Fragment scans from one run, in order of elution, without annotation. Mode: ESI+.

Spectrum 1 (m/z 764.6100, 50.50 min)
184.0732,1.000
185.0769,0.260
186.0777,0.124

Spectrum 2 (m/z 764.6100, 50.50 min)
184.0082,1.000
184.9990,0.297
623.5570,0.195
186.0213,0.141
378.3420,0.092
584.5931,0.050
387.3026,0.040

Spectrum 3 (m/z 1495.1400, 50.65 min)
734.6754,1.000
761.7664,0.801
760.6975,0.783
735.7177,0.536
733.8192,0.242
748.7893,0.227
774.7695,0.218
749.7587,0.217
789.7181,0.178
763.6748,0.150
707.6960,0.146
762.7511,0.122
775.6888,0.104
747.7635,0.096
606.6473,0.082
943.7733,0.074
1436.2010,0.072
944.8145,0.070

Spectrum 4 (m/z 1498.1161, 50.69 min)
735.6349,1.000
763.6572,0.622
734.7207,0.521
762.7350,0.406
736.8230,0.338
764.7903,0.232
737.8088,0.178
750.5969,0.166
732.6313,0.149
777.4958,0.125
920.8528,0.111
1352.0897,0.109
1133.9597,0.108
704.6281,0.107
605.6784,0.101
761.6165,0.100
760.6196,0.091
978.8956,0.087

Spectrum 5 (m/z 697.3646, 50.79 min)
323.3166,1.000
680.3021,0.727
340.0033,0.272
305.2857,0.154

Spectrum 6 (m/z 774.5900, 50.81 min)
184.0479,1.000
633.6271,0.554
390.2778,0.124
185.0135,0.100
731.5503,0.082
632.6111,0.067
605.5824,0.051
385.2693,0.045

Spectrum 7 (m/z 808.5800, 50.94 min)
184.0298,1.000
749.5794,0.519
628.6883,0.176
667.6317,0.159
790.6695,0.128
625.6036,0.110
639.7020,0.095
646.6833,0.081

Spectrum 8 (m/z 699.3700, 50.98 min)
682.3051,1.000
323.3173,0.705
325.3889,0.329
324.3063,0.315
305.2758,0.124
342.0571,0.113
280.3140,0.106
340.0344,0.089
306.2422,0.066
307.3640,0.065
643.5419,0.062
341.1164,0.060
683.0098,0.048

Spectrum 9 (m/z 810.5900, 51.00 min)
184.0280,1.000
751.5740,0.887
627.6151,0.160
750.6018,0.139
625.5889,0.079
669.6216,0.079
184.9050,0.062
629.6807,0.047
655.6813,0.040

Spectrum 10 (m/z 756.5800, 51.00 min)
184.0732,1.000
364.2920,0.243
365.2953,0.151
363.2891,0.120
146.9816,0.059
393.2950,0.051
95.0854,0.041

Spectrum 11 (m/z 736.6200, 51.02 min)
184.0734,1.000
185.0770,0.253
294.3156,0.136
186.0777,0.114

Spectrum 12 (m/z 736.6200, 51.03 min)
184.0079,1.000
184.9926,0.336
294.2748,0.244
736.6145,0.174
186.0056,0.134

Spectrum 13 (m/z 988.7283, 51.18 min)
970.8792,1.000
646.7635,0.652
689.6976,0.225
979.9026,0.205
953.7879,0.113
687.7562,0.109
822.4550,0.108
907.7200,0.099
930.5297,0.095
971.7702,0.093
934.8499,0.087
894.8436,0.084
960.7834,0.081
627.5773,0.081
631.6262,0.079
856.4248,0.079
630.9406,0.072
565.7671,0.069

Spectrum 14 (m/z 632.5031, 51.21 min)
503.3279,1.000
614.7233,0.807
615.5366,0.521
447.1770,0.437
265.2101,0.409
293.2726,0.396
559.4386,0.361
613.6397,0.321
577.4352,0.272
502.4908,0.182
558.6530,0.181
557.6237,0.180
341.3553,0.175
349.3157,0.158
347.2880,0.155
264.2349,0.153
266.2846,0.143
321.2644,0.130

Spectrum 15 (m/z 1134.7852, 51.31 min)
1116.8956,1.000
630.7202,0.400
972.8340,0.103
954.8473,0.076
648.6749,0.062
792.7592,0.041

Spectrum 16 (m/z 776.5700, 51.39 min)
392.2720,1.000
184.0023,0.383
385.2608,0.377
758.5704,0.160
390.2757,0.152
733.5590,0.150
635.5758,0.111
591.5896,0.108
387.2778,0.061
184.9745,0.044

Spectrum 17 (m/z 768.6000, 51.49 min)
627.5649,1.000
184.0276,0.309
709.5572,0.118
725.5733,0.072

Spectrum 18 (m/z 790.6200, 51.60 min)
605.5844,1.000
184.0302,0.583
185.0329,0.164
649.5534,0.119
186.0356,0.048

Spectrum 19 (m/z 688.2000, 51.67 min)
361.0255,1.000
343.0151,0.458
363.0233,0.431
357.0681,0.397
362.0248,0.385
360.0281,0.350
149.0447,0.347
359.0320,0.305
223.0800,0.243
221.0839,0.243
227.0388,0.233
287.0059,0.214
345.0150,0.187
225.0439,0.181
91.0574,0.154
342.0168,0.153
239.0944,0.152
222.0830,0.144

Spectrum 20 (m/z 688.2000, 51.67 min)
431.0960,1.000
433.0981,0.865
432.1156,0.559
430.1233,0.259
357.0621,0.203
429.0851,0.172
343.0083,0.146
359.0435,0.110
344.9941,0.075
358.0650,0.073
356.0602,0.065
344.0081,0.061
355.0746,0.059
342.0009,0.045
340.9959,0.043

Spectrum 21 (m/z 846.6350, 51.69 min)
661.6313,1.000
184.0296,0.895
787.6187,0.358
705.6248,0.235
550.3257,0.182
786.6959,0.088
788.6349,0.077
684.7203,0.048

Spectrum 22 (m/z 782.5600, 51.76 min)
723.5390,1.000
184.0139,0.534
641.5989,0.457
393.2867,0.245
392.2901,0.203
599.5529,0.198
390.3119,0.114
394.2818,0.106
764.6498,0.084
391.3169,0.079
640.6195,0.077
389.2995,0.067
602.6442,0.067
627.5901,0.047
722.6991,0.045
724.1732,0.044

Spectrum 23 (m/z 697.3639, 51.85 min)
323.3174,1.000
680.3784,0.694
641.5338,0.217
339.9966,0.215
305.3224,0.208
679.5684,0.116

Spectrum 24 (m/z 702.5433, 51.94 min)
364.2795,1.000
339.2754,0.255
684.5944,0.147

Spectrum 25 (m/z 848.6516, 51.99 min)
183.9978,1.000
707.6299,0.597
788.6156,0.187
789.6167,0.082
663.6981,0.071
526.3997,0.040

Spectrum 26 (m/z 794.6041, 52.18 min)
735.5378,1.000
184.0083,0.553
653.5648,0.375
614.6066,0.091
639.5900,0.050
736.2017,0.046

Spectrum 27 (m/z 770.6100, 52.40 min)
184.0245,1.000
629.5859,0.766
711.5642,0.102
710.5817,0.084
628.6151,0.045
184.9804,0.040

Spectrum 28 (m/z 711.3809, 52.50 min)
337.3173,1.000
694.3198,0.627
339.9835,0.226
319.3109,0.196
655.5004,0.098

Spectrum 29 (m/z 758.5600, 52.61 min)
184.0376,1.000
391.2771,0.181
390.2747,0.126
392.2914,0.105
596.6423,0.092
419.3015,0.072
740.6500,0.066
617.6035,0.064
368.3141,0.051
418.3106,0.044
420.3041,0.043

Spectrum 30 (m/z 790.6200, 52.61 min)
605.5905,1.000
184.0273,0.396
649.5829,0.139
185.0255,0.097

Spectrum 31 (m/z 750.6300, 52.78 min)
184.0731,1.000
185.0768,0.246
186.0776,0.103

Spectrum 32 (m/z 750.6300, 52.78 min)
184.0151,1.000
364.2581,0.449
185.0087,0.290
390.2966,0.261
387.2991,0.191
732.5715,0.147
392.2699,0.124
186.0098,0.107
361.2629,0.074
609.5699,0.068

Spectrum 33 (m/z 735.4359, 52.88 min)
184.0271,1.000
379.3834,0.617
718.4385,0.229
361.3637,0.192
322.0033,0.122
184.9805,0.098

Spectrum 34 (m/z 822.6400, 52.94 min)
681.6463,1.000
184.0098,0.892
763.6149,0.256
526.3647,0.069

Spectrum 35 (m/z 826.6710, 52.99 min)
184.0253,1.000
627.5809,0.328
808.6967,0.277
685.6469,0.122
184.9730,0.097
783.6453,0.076
646.6058,0.043

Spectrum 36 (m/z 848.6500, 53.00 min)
184.0299,1.000
707.6643,0.172
789.6387,0.073
552.4818,0.060
788.6403,0.050
663.7553,0.049

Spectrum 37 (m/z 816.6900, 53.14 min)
184.0147,1.000
185.0083,0.252
798.7528,0.164
797.7533,0.139
186.0180,0.126

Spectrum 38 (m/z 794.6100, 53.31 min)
184.0271,1.000
653.6120,0.545
735.5831,0.395
406.2837,0.170
378.3057,0.084
776.7427,0.063
389.2973,0.059
417.3473,0.046

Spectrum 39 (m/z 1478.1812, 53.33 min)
760.6923,1.000
718.7183,0.873
774.7595,0.714
746.6730,0.595
732.7191,0.578
772.7291,0.454
704.6735,0.425
748.6957,0.338
775.8027,0.323
706.6393,0.317
958.8702,0.286
734.7188,0.253
692.7067,0.233
957.7286,0.215
1419.2881,0.195
720.7066,0.164
733.5942,0.147
744.7631,0.130

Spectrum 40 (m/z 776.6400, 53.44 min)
184.0661,1.000
185.0511,0.281
652.6818,0.211
392.3268,0.094
186.0445,0.086

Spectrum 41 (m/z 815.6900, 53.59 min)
184.0171,1.000
797.7446,0.271
185.0171,0.240
186.0272,0.078
796.7361,0.076

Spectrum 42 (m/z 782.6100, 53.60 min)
264.2686,1.000
184.0733,0.916
252.2686,0.206
282.2791,0.079
146.9817,0.079
95.0856,0.058

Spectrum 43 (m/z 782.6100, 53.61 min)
602.6313,1.000
620.6373,0.433
421.3531,0.404
723.5568,0.256
420.3629,0.255
641.6195,0.239
422.3367,0.211
390.2986,0.150
764.6498,0.135
184.0515,0.108
604.6578,0.102
446.3757,0.094
362.2919,0.083
393.3318,0.080
590.6562,0.062
361.2803,0.052
603.2656,0.049
363.2958,0.044

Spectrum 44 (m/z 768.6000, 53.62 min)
627.5774,1.000
184.0284,0.315
709.5662,0.139
392.2916,0.103
377.2958,0.042

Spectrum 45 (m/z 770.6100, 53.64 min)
711.5887,1.000
184.0005,0.538
629.5905,0.410
753.3565,0.167
396.3937,0.073

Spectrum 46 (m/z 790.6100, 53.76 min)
605.5723,1.000
184.0172,0.363
649.5457,0.124
185.0248,0.082

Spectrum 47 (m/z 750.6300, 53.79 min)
184.0557,1.000
185.0499,0.308
364.2784,0.233
390.3282,0.131
186.0647,0.123
387.3120,0.105
732.5840,0.072
392.3389,0.063

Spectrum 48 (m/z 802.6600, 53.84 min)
184.0460,1.000
759.6055,0.510
661.6705,0.349
185.0269,0.172
186.0287,0.049
679.6776,0.042

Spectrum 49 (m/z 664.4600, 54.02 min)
496.2683,1.000
495.2652,0.387
552.3311,0.372
440.2059,0.189
439.2026,0.125
608.3943,0.106
551.3282,0.091

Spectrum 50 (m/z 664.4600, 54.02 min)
608.4219,1.000
552.3735,0.155
607.5488,0.146
609.1694,0.040

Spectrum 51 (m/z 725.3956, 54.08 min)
351.3448,1.000
364.2493,0.607
365.2531,0.404
708.4617,0.388
707.8170,0.324
333.3398,0.261
340.0015,0.208
361.2856,0.159
362.2726,0.158
666.5353,0.097
669.5521,0.071
681.5304,0.058
706.6353,0.053
682.5442,0.040

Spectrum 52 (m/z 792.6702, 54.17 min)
264.2687,1.000
184.0734,0.445
252.2686,0.114
282.2793,0.098

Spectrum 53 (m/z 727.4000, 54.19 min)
710.2846,1.000
351.3331,0.810
353.3601,0.528
352.3805,0.391
333.3289,0.196
342.0029,0.144
335.3446,0.140
340.0065,0.126
364.2781,0.122
365.2465,0.086
334.3529,0.076
340.9993,0.070
708.7794,0.070
668.5304,0.065
586.6093,0.055
683.5600,0.047
667.5259,0.046

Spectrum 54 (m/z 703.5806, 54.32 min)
184.0306,1.000
364.2524,0.418
365.2453,0.394
685.5835,0.269
340.2555,0.113
339.2586,0.100

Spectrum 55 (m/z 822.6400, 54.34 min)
184.0258,1.000
681.6403,0.737
763.6256,0.508
779.6111,0.385
642.7139,0.049
780.6498,0.047
185.0164,0.046
639.6791,0.045

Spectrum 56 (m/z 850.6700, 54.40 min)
709.6623,1.000
184.0283,0.281
708.6851,0.051

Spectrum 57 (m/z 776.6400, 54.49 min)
184.0113,1.000
185.0101,0.220
392.3029,0.187
635.6490,0.108
652.6406,0.093
385.2675,0.071
186.0379,0.068
758.6121,0.049
390.2554,0.041

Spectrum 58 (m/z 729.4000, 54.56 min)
391.3152,1.000
353.4148,0.828
390.3564,0.798
712.4581,0.750
711.7363,0.674
352.3709,0.498
392.3889,0.338
393.3108,0.295
342.0637,0.264
339.2864,0.243
340.2826,0.170
670.6658,0.134
338.3564,0.126
343.0746,0.111
337.3661,0.107
334.3630,0.088
669.4908,0.085
685.7110,0.082

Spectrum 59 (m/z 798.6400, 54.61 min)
184.0526,1.000
739.6573,0.592
657.6595,0.435
738.6702,0.402
460.2911,0.108
755.6143,0.102
763.4771,0.100
459.3097,0.097
185.0428,0.061
613.6198,0.055
780.5629,0.041

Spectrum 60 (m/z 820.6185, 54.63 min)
184.0259,1.000
460.3463,0.595
679.5926,0.150
802.6990,0.126
361.2649,0.106
761.6269,0.105
185.0167,0.077
635.6746,0.070
549.5124,0.051

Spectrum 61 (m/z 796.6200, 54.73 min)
184.0211,1.000
737.5959,0.648
655.6303,0.531
753.6762,0.149
736.6101,0.086
185.0099,0.055
616.6431,0.054
779.4553,0.044

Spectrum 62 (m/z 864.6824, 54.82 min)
184.0304,1.000
805.6277,0.128
679.6212,0.050
578.5017,0.045

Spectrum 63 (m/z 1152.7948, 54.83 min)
1134.8517,1.000
648.6492,0.217
972.8837,0.139
990.8544,0.043

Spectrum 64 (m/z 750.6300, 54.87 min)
184.0732,1.000
185.0770,0.244
186.0776,0.110
371.0465,0.061

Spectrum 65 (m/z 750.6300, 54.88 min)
184.0283,1.000
364.2477,0.556
390.2695,0.295
185.0269,0.293
387.2950,0.263
732.5911,0.173
626.6171,0.170
371.0419,0.168
392.2928,0.160
186.0443,0.100
609.5933,0.089
361.2600,0.086
372.0443,0.058
359.2291,0.041

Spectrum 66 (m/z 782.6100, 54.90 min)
392.3042,1.000
420.3464,0.809
723.5316,0.761
641.6392,0.542
391.3417,0.398
184.0589,0.302
764.6650,0.261
363.3006,0.210
602.6409,0.153
599.5601,0.132
620.6768,0.072
421.3355,0.071
393.3002,0.062
390.3214,0.054

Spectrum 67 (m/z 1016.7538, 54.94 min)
998.8345,1.000
999.7735,0.146
687.9260,0.117
931.4964,0.110
674.6439,0.107
593.5119,0.100
717.8778,0.093
907.6664,0.083
390.1724,0.076
603.6226,0.071
515.5721,0.068
787.8841,0.064
836.6970,0.063
904.7794,0.062
970.9686,0.061
932.8632,0.060
442.2697,0.057
629.4882,0.057

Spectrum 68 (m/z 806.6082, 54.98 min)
420.3082,1.000
448.3442,0.351
387.2830,0.335
788.6268,0.205
446.3340,0.160
184.0055,0.149
665.6147,0.134
359.2352,0.066
392.2924,0.041

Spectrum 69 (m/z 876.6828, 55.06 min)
184.0056,1.000
735.6901,0.816
577.5530,0.142
603.6725,0.070
691.6753,0.053
745.7242,0.048

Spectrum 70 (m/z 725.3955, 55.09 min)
351.3439,1.000
708.3273,0.592
333.3539,0.254
339.9979,0.190

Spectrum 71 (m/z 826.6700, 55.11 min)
685.6439,1.000
184.0266,0.547
627.5827,0.138
684.6749,0.115
683.6827,0.041

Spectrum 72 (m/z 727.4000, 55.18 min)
710.2275,1.000
351.3553,0.772
353.3444,0.521
352.3387,0.283
364.2632,0.261
342.0521,0.156
365.3095,0.150
586.5524,0.109
668.5280,0.108
340.0082,0.084
341.1163,0.083
671.3372,0.074
334.3330,0.068
363.1697,0.068
711.0216,0.047

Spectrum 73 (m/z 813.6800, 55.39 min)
184.0403,1.000
651.7152,0.827
795.7491,0.260
650.7054,0.146
628.5998,0.124

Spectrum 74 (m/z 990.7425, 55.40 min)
972.8993,1.000
973.8365,0.448
882.3847,0.345
691.7725,0.297
962.7867,0.270
648.7373,0.246
646.5347,0.219
828.8986,0.219
934.7922,0.198
889.6029,0.197
631.6511,0.194
896.9700,0.151
606.3691,0.143
656.4391,0.143
264.1884,0.143
878.0927,0.139
582.2309,0.138
834.6420,0.135

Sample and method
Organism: Homo sapiens
Instrument: LTQ Orbitrap Velos
Preparation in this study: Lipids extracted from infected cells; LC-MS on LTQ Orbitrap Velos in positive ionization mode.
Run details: treatment: mock infection; dose: MOI 5; strain: 2B4; time: 72 h post-infection; method: lipidomics, positive ionization, LTQ Orbitrap Velos; material: cells
Title: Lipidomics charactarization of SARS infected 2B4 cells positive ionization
